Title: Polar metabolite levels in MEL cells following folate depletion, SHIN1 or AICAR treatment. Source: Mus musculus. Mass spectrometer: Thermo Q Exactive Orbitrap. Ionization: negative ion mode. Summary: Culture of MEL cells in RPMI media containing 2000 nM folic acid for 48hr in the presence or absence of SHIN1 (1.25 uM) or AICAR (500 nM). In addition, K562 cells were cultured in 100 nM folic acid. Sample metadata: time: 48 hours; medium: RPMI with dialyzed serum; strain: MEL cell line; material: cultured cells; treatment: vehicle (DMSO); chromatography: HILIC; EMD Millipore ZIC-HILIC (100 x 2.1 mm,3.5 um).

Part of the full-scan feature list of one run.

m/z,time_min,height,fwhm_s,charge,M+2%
439.099,3.31,1.2e5,21,-,-
372.970,3.31,1.0e5,16,-,-
243.014,3.31,8.3e4,21,-,-
300.986,3.31,6.1e4,13,-,-
350.072,3.31,6.0e4,59,-,-
257.030,3.34,3.4e5,17,-,-
299.040,3.34,2.1e5,17,-,-
129.055,3.34,1.9e5,41,-,-
124.040,3.34,1.8e5,17,-,-
86.025,3.34,1.6e5,21,-,-
99.045,3.34,1.4e5,14,-,-
170.993,3.34,1.2e5,20,-,-
399.068,3.34,1.1e5,17,-,-
383.072,3.34,8.9e4,29,-,-
229.083,3.34,8.7e4,16,-,-
431.064,3.34,7.9e4,11,-,-
303.072,3.34,7.3e4,29,-,-
116.934,3.34,6.5e4,13,-,-
152.986,3.34,6.2e4,9,-,-
320.067,3.36,6.7e5,13,-,-
345.063,3.36,1.4e5,14,-,-
378.069,3.36,1.4e5,11,-,-
277.056,3.36,1.2e5,26,-,-
128.011,3.36,1.2e5,17,-,-
100.016,3.36,7.8e4,13,-,-
114.936,3.39,1.1e5,20,-,-
342.046,3.39,8.7e4,14,-,-
290.090,3.39,6.1e4,20,-,-
351.056,3.41,3.6e5,11,-,-
187.016,3.41,3.3e5,14,-,-
253.019,3.41,1.7e5,26,-,-
290.944,3.41,1.7e5,19,-,-
261.024,3.41,1.5e5,17,-,-
420.078,3.41,1.5e5,10,-,-
187.036,3.41,1.1e5,23,-,-
475.072,3.41,8.5e4,30,-,-
186.956,3.41,7.3e4,11,-,-
91.040,3.43,9.1e5,21,-,-
152.980,3.43,8.1e5,23,1,-
365.036,3.43,5.1e5,23,1,-
163.024,3.43,4.9e5,76,-,-
362.077,3.43,3.9e5,6,-,-
158.045,3.43,3.1e5,29,-,-
207.051,3.43,2.9e5,24,-,-
77.024,3.43,2.7e5,20,-,-
82.030,3.43,2.6e5,30,-,-
293.068,3.43,2.5e5,20,-,-
166.998,3.43,2.4e5,14,-,-
124.051,3.43,2.1e5,11,-,-
171.030,3.43,1.7e5,50,-,-
321.082,3.43,1.4e5,20,-,-
393.085,3.43,1.1e5,16,-,-
422.058,3.43,9.1e4,21,-,-
117.055,3.43,8.9e4,16,-,-
234.061,3.43,8.6e4,21,-,-
329.062,3.43,7.9e4,20,-,-
314.088,3.43,7.8e4,36,-,-
187.092,3.43,7.3e4,13,-,-
450.089,3.43,7.0e4,13,-,-
254.078,3.43,6.5e4,20,-,-
249.025,3.43,6.3e4,16,-,-
405.028,3.46,8.8e5,19,1,-
213.001,3.46,3.7e5,20,-,-
277.073,3.46,2.4e5,19,-,-
619.039,3.46,2.2e5,21,-,-
247.026,3.46,1.6e5,21,-,-
402.107,3.46,1.0e5,23,-,-
360.074,3.46,8.9e4,9,-,-
175.041,3.46,7.4e4,13,-,-
134.988,3.46,6.4e4,10,-,-
254.030,3.48,1.8e5,17,-,-
301.018,3.48,9.7e4,29,-,-
165.067,3.48,9.6e4,21,-,-
521.092,3.48,8.9e4,7,-,-
212.075,3.48,8.1e4,64,-,-
252.022,3.48,6.0e4,19,-,-
151.051,3.50,4.4e5,29,-,-
203.008,3.50,1.8e5,20,-,-
437.019,3.50,1.3e5,21,-,-
431.057,3.50,1.2e5,16,-,-
165.030,3.50,8.6e4,10,-,-
363.056,3.50,7.9e4,26,-,-
201.051,3.50,7.7e4,21,-,-
301.104,3.50,7.1e4,10,-,-
230.030,3.53,3.7e5,21,-,-
120.038,3.53,3.2e5,19,-,-
138.019,3.53,2.4e5,13,-,-
107.061,3.53,2.4e5,14,-,-
74.001,3.53,2.0e5,17,-,-
273.072,3.53,1.9e5,17,-,-
242.078,3.53,1.2e5,20,-,-
168.954,3.53,1.2e5,21,-,-
94.030,3.53,1.1e5,13,-,-
190.024,3.53,1.1e5,20,-,-
393.031,3.53,1.0e5,23,-,-
173.056,3.53,9.0e4,27,-,-
421.002,3.53,8.1e4,20,-,-
194.996,3.53,6.3e4,9,-,-
180.030,3.53,6.3e4,66,-,-
230.066,3.55,6.6e5,14,-,-
373.041,3.55,5.1e5,19,-,-
87.009,3.55,5.0e5,28,-,-
127.999,3.55,3.7e5,24,-,-
361.058,3.55,2.2e5,11,-,-
317.015,3.55,1.5e5,20,-,-
122.024,3.55,1.4e5,30,-,-
428.069,3.55,1.1e5,19,-,-
125.900,3.55,7.8e4,21,-,-
355.051,3.55,7.5e4,14,-,-
212.056,3.57,6.7e5,19,1,-
169.025,3.57,1.9e5,16,-,-
218.030,3.57,1.6e5,30,-,-
423.041,3.57,1.1e5,26,-,-
88.040,3.57,8.5e4,24,-,-
268.046,3.57,8.4e4,53,-,-
199.170,3.57,6.4e4,60,-,-
133.040,3.60,7.6e5,16,-,-
408.095,3.60,7.6e5,19,1,-
275.040,3.60,5.3e5,33,1,-
87.045,3.60,4.1e5,26,-,-
274.056,3.60,2.9e5,66,-,-
411.041,3.60,2.5e5,20,-,-
427.069,3.60,2.0e5,13,-,-
407.099,3.60,1.9e5,20,-,-
545.077,3.60,1.6e5,24,-,-
209.061,3.60,1.6e5,27,-,-
217.035,3.60,1.6e5,27,-,-
260.077,3.60,1.4e5,27,-,-
98.001,3.60,9.0e4,13,-,-
413.057,3.60,7.8e4,23,-,-
150.019,3.60,7.7e4,13,-,-
96.985,3.60,7.5e4,112,-,-
125.024,3.60,7.5e4,51,-,-
435.039,3.60,7.3e4,19,-,-
435.094,3.60,7.2e4,10,-,-
221.154,3.60,5.9e4,41,-,-
306.087,3.62,8.8e5,17,-,-
407.063,3.62,7.6e5,9,1,-
349.058,3.62,5.5e5,6,-,-
84.009,3.62,4.6e5,33,-,-
378.073,3.62,4.5e5,16,-,-
179.993,3.62,4.3e5,17,-,-
391.069,3.62,3.6e5,10,-,-
172.958,3.62,3.6e5,6,-,-
95.980,3.62,3.5e5,170,-,-
333.046,3.62,3.3e5,27,-,-
108.009,3.62,2.9e5,14,-,-
436.090,3.62,2.8e5,9,-,-
243.062,3.62,2.7e5,19,-,-
377.053,3.62,2.7e5,7,-,-
184.025,3.62,2.7e5,54,-,-
491.084,3.62,2.7e5,9,-,-
502.100,3.62,2.6e5,9,-,-
96.977,3.62,2.4e5,185,-,-
406.067,3.62,2.1e5,9,-,-
423.058,3.62,1.8e5,6,-,-
426.051,3.62,1.7e5,14,-,-
123.902,3.62,1.6e5,37,-,-
337.041,3.62,1.4e5,16,-,-
305.068,3.62,1.4e5,20,-,-
117.055,3.62,1.0e5,13,-,-
374.044,3.62,9.0e4,19,-,-
181.014,3.62,8.8e4,36,-,-
403.032,3.62,8.5e4,13,-,-
531.079,3.62,7.6e4,9,-,-
467.048,3.62,7.6e4,10,-,-
105.045,3.62,7.3e4,19,-,-
315.083,3.62,7.3e4,31,-,-
139.003,3.62,7.2e4,34,-,-
96.993,3.62,7.2e4,17,-,-
108.033,3.62,7.0e4,9,-,-
293.014,3.62,6.7e4,17,-,-
317.070,3.65,9.2e5,31,1,-
133.014,3.65,8.9e5,11,-,-
189.040,3.65,1.9e5,40,-,-
413.100,3.65,6.9e4,13,-,-
398.054,3.65,6.9e4,14,-,-
203.011,3.67,2.9e5,11,1,-
93.046,3.67,1.4e5,14,-,-
394.051,3.67,9.2e4,14,-,-
125.996,3.67,8.7e4,13,-,-
203.097,3.67,8.4e4,17,-,-
255.088,3.67,6.2e4,14,-,-
197.020,3.69,3.5e5,34,-,-
458.078,3.69,3.1e5,17,-,-
151.999,3.69,1.8e5,29,-,-
115.051,3.69,1.2e5,19,-,-
409.062,3.69,1.1e5,17,-,-
112.053,3.69,9.8e4,14,-,-
199.989,3.69,7.5e4,16,-,-
156.997,3.69,7.2e4,26,-,-
325.020,3.69,7.0e4,21,-,-
317.099,3.69,6.8e4,20,-,-
266.015,3.72,5.0e5,16,-,-
459.062,3.72,3.4e5,14,-,-
229.035,3.72,3.2e5,20,-,-
300.020,3.72,2.1e5,17,-,-
284.077,3.72,1.7e5,39,-,-
265.035,3.72,1.5e5,29,-,-
320.062,3.72,1.2e5,27,-,-
454.083,3.72,1.1e5,30,-,-
147.018,3.72,1.0e5,40,-,-
306.054,3.72,9.2e4,41,-,-
149.981,3.72,7.0e4,21,-,-
229.046,3.72,6.3e4,16,-,-
392.083,3.74,2.8e5,54,-,-
168.066,3.74,2.0e5,17,-,-
154.062,3.74,1.7e5,36,-,-
159.066,3.74,6.5e4,16,-,-
282.010,3.76,1.2e5,20,-,-
163.112,3.76,6.8e4,43,-,-
426.061,3.79,2.2e5,14,-,-
251.060,3.79,2.1e5,31,1,-
300.072,3.79,1.7e5,47,-,-
115.076,3.79,1.3e5,13,-,-
249.025,3.79,1.1e5,27,-,-
372.057,3.79,8.6e4,69,-,-
213.004,3.79,7.1e4,17,-,-
299.040,3.79,7.0e4,19,-,-
394.079,3.79,6.3e4,10,-,-
305.051,3.81,4.9e5,36,-,-
313.067,3.81,3.2e5,36,-,-
284.041,3.81,2.8e5,34,-,-
457.062,3.81,1.5e5,20,-,-
389.036,3.81,1.2e5,13,-,-
271.045,3.81,8.7e4,44,-,-
195.030,3.81,7.7e4,19,-,-
379.051,3.81,6.7e4,27,-,-
90.971,3.81,6.5e4,37,-,-
101.024,3.84,5.7e5,16,-,-
126.019,3.84,4.3e5,59,-,-
241.046,3.84,1.6e5,31,-,-
145.050,3.84,7.9e4,29,-,-
229.082,3.84,7.1e4,34,-,-
288.012,3.84,7.1e4,17,-,-
181.061,3.84,6.9e4,41,-,-
289.020,3.86,5.9e5,21,1,-
137.035,3.86,3.2e5,20,-,-
211.036,3.86,2.1e5,21,-,-
365.053,3.86,1.7e5,16,-,-
73.029,3.86,1.7e5,14,-,-
166.051,3.86,1.3e5,19,-,-
111.020,3.86,1.2e5,29,-,-
349.041,3.86,8.5e4,24,-,-
85.999,3.86,7.6e4,34,-,-
127.040,3.86,7.2e4,31,-,-
87.020,3.86,6.9e4,9,-,-
123.020,3.86,6.4e4,23,-,-
186.012,3.88,4.9e5,22,-,-
193.061,3.88,3.6e5,20,-,-
204.051,3.88,3.3e5,44,-,-
124.988,3.88,1.1e5,40,-,-
128.017,3.88,7.8e4,24,-,-
359.042,3.88,7.4e4,10,-,-
237.049,3.91,2.5e5,16,-,-
213.088,3.91,8.2e4,29,-,-
319.041,3.91,6.1e4,9,-,-
216.064,3.91,6.0e4,14,-,-
381.067,3.93,6.0e4,34,-,-
226.046,3.96,3.3e5,33,-,-
445.090,3.96,2.5e5,16,1,-
199.036,3.96,1.9e5,26,-,-
281.077,3.96,1.8e5,36,-,-
209.056,3.96,1.6e5,30,-,-
236.004,3.96,1.3e5,40,-,-
245.077,3.96,1.1e5,19,-,-
269.077,3.96,1.1e5,26,-,-
198.954,3.96,1.0e5,30,-,-
437.105,3.96,9.3e4,26,-,-
436.121,3.96,8.6e4,13,-,-
187.013,3.96,8.6e4,17,-,-
387.085,3.96,7.5e4,13,-,-
474.117,3.96,7.3e4,11,-,-
370.078,3.96,7.3e4,40,-,-
225.040,3.96,6.8e4,26,-,-
267.062,3.96,6.7e4,61,-,-
76.970,3.98,4.5e5,175,-,-
199.024,3.98,4.3e5,30,-,-
186.040,3.98,3.8e5,22,-,-
228.051,3.98,3.6e5,30,1,-
289.056,3.98,3.2e5,33,1,-
115.040,3.98,2.8e5,36,-,-
317.051,3.98,2.5e5,29,-,-
210.040,3.98,2.5e5,22,-,-
255.062,3.98,1.7e5,31,-,-
124.004,3.98,8.8e4,23,-,-
307.066,3.98,7.7e4,24,-,-
420.078,3.98,6.5e4,37,-,-
112.004,4.00,6.4e5,49,-,-
206.067,4.00,2.5e5,46,-,-
182.009,4.00,1.1e5,30,-,-
102.019,4.00,8.0e4,33,-,-
243.050,4.00,7.6e4,34,-,-
198.004,4.00,6.5e4,19,-,-
370.062,4.00,6.3e4,10,-,-
319.067,4.03,2.8e5,43,-,-
371.046,4.03,9.3e4,11,-,-
329.062,4.03,7.2e4,44,-,-
196.025,4.03,6.7e4,43,-,-
255.014,4.03,6.3e4,46,-,-
221.049,4.05,3.9e5,49,1,-
145.033,4.05,1.6e5,30,-,-
129.030,4.05,1.6e5,27,-,-
103.999,4.05,1.3e5,104,-,-
261.061,4.05,1.3e5,43,-,-
155.035,4.05,8.8e4,78,-,-
288.035,4.05,7.7e4,39,-,-
384.078,4.05,7.3e4,19,-,-
269.041,4.05,7.1e4,36,-,-
297.025,4.05,6.5e4,22,-,-
227.019,4.05,6.2e4,39,-,-
413.083,4.08,2.0e5,29,-,-
351.093,4.08,2.0e5,50,-,-
210.001,4.08,1.7e5,29,-,-
289.067,4.08,1.4e5,40,-,-
227.067,4.08,1.3e5,29,-,-
294.993,4.08,1.2e5,23,-,-
315.055,4.08,1.1e5,30,-,-
211.072,4.08,7.6e4,31,-,-
404.064,4.08,6.8e4,17,-,-
351.057,4.10,2.6e5,30,-,-
240.012,4.10,1.4e5,54,-,-
182.057,4.10,6.0e4,43,-,-
104.007,4.12,9.2e5,9,-,-
301.020,4.12,3.0e5,29,-,-
399.068,4.12,1.7e5,29,-,-
395.094,4.12,6.1e4,9,-,-
318.083,4.15,2.8e5,37,-,-
155.082,4.15,2.7e5,19,-,-
390.067,4.15,2.1e5,34,-,-
327.083,4.15,1.2e5,46,-,-
263.040,4.15,6.0e4,30,-,-
100.040,4.17,8.5e5,44,-,-
314.051,4.17,8.0e5,27,-,-
110.036,4.17,5.7e5,11,-,-
429.078,4.17,5.3e5,27,-,-
286.056,4.17,3.5e5,37,-,-
177.040,4.17,2.5e5,54,-,-
394.063,4.17,1.6e5,26,-,-
133.050,4.17,1.5e5,44,-,-
231.051,4.17,1.0e5,53,-,-
400.072,4.17,8.8e4,27,-,-
183.085,4.17,8.2e4,16,-,-
214.083,4.17,8.1e4,23,-,-
257.041,4.17,7.4e4,30,-,-
183.004,4.17,6.8e4,9,-,-
396.078,4.17,6.8e4,19,-,-
385.062,4.17,6.4e4,29,-,-
116.051,4.17,6.4e4,30,-,-
331.030,4.19,7.1e5,21,1,-
298.056,4.19,4.5e5,29,1,-
408.082,4.19,2.3e5,17,-,-
113.035,4.19,2.1e5,29,-,-
260.041,4.19,1.6e5,49,-,-
438.106,4.19,1.5e5,13,-,-
97.040,4.19,1.1e5,10,-,-
259.009,4.19,7.4e4,33,-,-
285.996,4.19,6.4e4,19,-,-
423.097,4.22,4.9e5,40,-,-
232.046,4.22,4.6e5,46,1,-
262.056,4.22,3.4e5,80,-,-
251.067,4.22,2.7e5,30,-,-
75.026,4.22,2.1e5,14,-,-
351.074,4.22,2.0e5,16,-,-
201.023,4.22,1.6e5,43,-,-
253.046,4.22,1.3e5,58,-,-
173.045,4.22,6.6e4,27,-,-
368.055,4.22,6.1e4,11,-,-
201.040,4.24,2.3e5,20,-,-
159.041,4.24,1.9e5,19,-,-
185.020,4.24,1.5e5,27,-,-
521.125,4.24,1.3e5,16,-,-
433.079,4.24,9.8e4,10,-,-
239.067,4.24,9.6e4,29,-,-
430.081,4.24,9.4e4,26,-,-
476.115,4.24,7.1e4,11,-,-
184.061,4.27,1.9e5,19,-,-
391.069,4.27,1.4e5,10,-,-
285.072,4.27,1.2e5,38,-,-
218.067,4.27,9.0e4,24,-,-
365.090,4.27,8.5e4,11,-,-
367.105,4.27,8.5e4,9,-,-
333.064,4.27,7.7e4,21,-,-
106.041,4.27,6.3e4,16,-,-
224.043,4.29,2.3e5,14,-,-
393.084,4.29,1.1e5,10,-,-
323.079,4.29,1.1e5,13,-,-
464.065,4.29,9.9e4,23,-,-
507.114,4.29,9.3e4,11,-,-
225.051,4.31,8.7e5,16,1,-
321.063,4.31,8.4e5,16,-,-
163.015,4.31,3.4e5,17,-,-
320.067,4.31,1.8e5,11,-,-
424.099,4.31,1.4e5,36,-,-
373.089,4.31,9.0e4,20,-,-
348.057,4.31,7.9e4,39,-,-
165.030,4.31,7.4e4,14,-,-
319.030,4.31,7.3e4,33,-,-
376.069,4.31,6.8e4,10,-,-
283.029,4.31,6.8e4,13,-,-
